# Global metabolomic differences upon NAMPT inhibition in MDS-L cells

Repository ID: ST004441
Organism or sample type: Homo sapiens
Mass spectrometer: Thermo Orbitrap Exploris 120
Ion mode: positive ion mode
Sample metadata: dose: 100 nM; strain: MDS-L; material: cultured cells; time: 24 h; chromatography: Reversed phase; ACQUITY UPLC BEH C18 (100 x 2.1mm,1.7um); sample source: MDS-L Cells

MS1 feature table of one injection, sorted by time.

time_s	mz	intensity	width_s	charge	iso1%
35	296.966	4.9e4	2	-	-
35	119.517	4.8e4	4	-	-
35	103.552	4.3e4	2	-	-
35	281.876	4.1e4	5	-	-
35	153.959	3.5e4	9	-	-
35	69.994	3.2e4	4	-	-
35	183.021	3.2e4	4	-	-
35	178.975	3.1e4	5	-	-
35	173.978	3.1e4	5	-	-
35	123.040	3.5e5	2	-	-
35	110.009	3.0e5	2	1	13
35	84.081	1.4e5	3	-	-
35	141.051	8.7e4	2	-	-
35	169.046	8.6e4	2	-	-
35	82.014	7.0e4	2	-	-
35	244.947	6.0e4	2	-	-
35	146.030	5.3e4	2	-	-
35	88.503	4.5e4	2	-	-
35	169.998	3.8e4	8	-	-
35	148.977	4.0e5	16	-	-
35	95.044	2.8e5	2	-	-
35	74.531	2.0e5	2	-	-
35	74.032	1.9e5	2	-	-
35	91.542	1.9e5	2	-	-
35	152.036	1.8e5	2	-	-
35	94.547	1.4e5	2	-	-
35	132.077	1.0e5	2	-	-
35	101.012	9.8e4	5	-	-
35	74.033	9.3e4	2	-	-
35	255.376	9.2e4	6	-	-
35	89.545	8.7e4	2	-	-
35	161.970	8.4e4	1	-	-
35	72.028	8.0e4	2	-	-
35	175.942	7.0e4	4	-	-
35	485.812	6.7e4	7	-	-
35	91.045	5.8e4	2	-	-
35	103.051	5.3e4	3	-	-
35	100.112	3.8e4	1	-	-
35	203.007	3.4e4	1	-	-
35	250.960	3.4e4	2	-	-
35	146.081	3.4e4	1	-	-
36	102.553	3.2e5	2	-	-
36	65.073	2.4e5	2	-	-
36	94.546	2.4e5	2	-	-
36	96.553	1.8e5	2	-	-
36	112.112	1.8e5	5	-	-
36	102.115	1.6e5	2	-	-
36	292.376	1.5e5	9	-	-
36	85.089	1.3e5	2	-	-
36	84.038	7.7e4	2	-	-
36	71.530	7.1e4	1	-	-
36	238.431	5.7e4	4	-	-
36	187.960	4.5e4	1	-	-
36	103.053	3.6e4	2	-	-
36	224.949	3.2e4	1	-	-
36	121.065	3.8e5	2	-	-
36	305.148	3.2e5	1	-	-
36	208.087	1.9e5	1	-	-
36	93.602	1.5e5	3	-	-
36	210.085	9.2e4	1	-	-
36	147.113	1.1e5	2	-	-
36	282.899	3.4e4	1	-	-
36	236.907	4.6e5	2	-	-
36	204.957	3.1e5	2	-	-
36	253.910	1.9e5	2	-	-
36	225.915	1.9e5	1	-	-
36	168.919	1.1e5	2	-	-
36	302.899	8.5e4	2	-	-
36	281.905	8.1e4	1	-	-
36	411.866	7.4e4	1	-	-
36	209.946	6.5e4	2	-	-
36	156.077	5.6e4	2	-	-
36	342.930	4.6e4	1	-	-
36	277.910	4.2e4	1	-	-
37	508.857	4.5e5	2	1	9
37	576.844	3.6e5	2	-	-
37	408.919	3.5e5	2	-	-
37	340.932	3.3e5	2	-	-
37	306.895	1.4e5	2	-	-
37	895.829	1.1e5	1	-	-
37	349.892	1.0e5	1	-	-
37	361.890	7.1e4	1	-	-
37	374.882	6.1e4	1	-	-
37	238.907	6.0e4	1	-	-
37	646.833	5.7e4	1	-	-
37	417.880	5.0e4	1	-	-
37	307.892	4.9e4	1	-	-
37	370.886	4.4e4	1	-	-
37	952.819	4.4e4	1	-	-
37	644.832	3.4e5	2	-	-
37	544.895	2.7e5	2	-	-
37	775.828	2.6e5	2	1	29
37	673.848	1.8e5	2	-	-
37	427.220	8.9e4	2	-	-
37	708.343	6.6e4	1	-	-
37	578.845	6.0e4	1	-	-
37	467.102	5.1e4	1	-	-
37	130.142	4.4e4	3	-	-
37	809.823	3.1e5	2	-	-
37	843.816	2.5e5	2	-	-
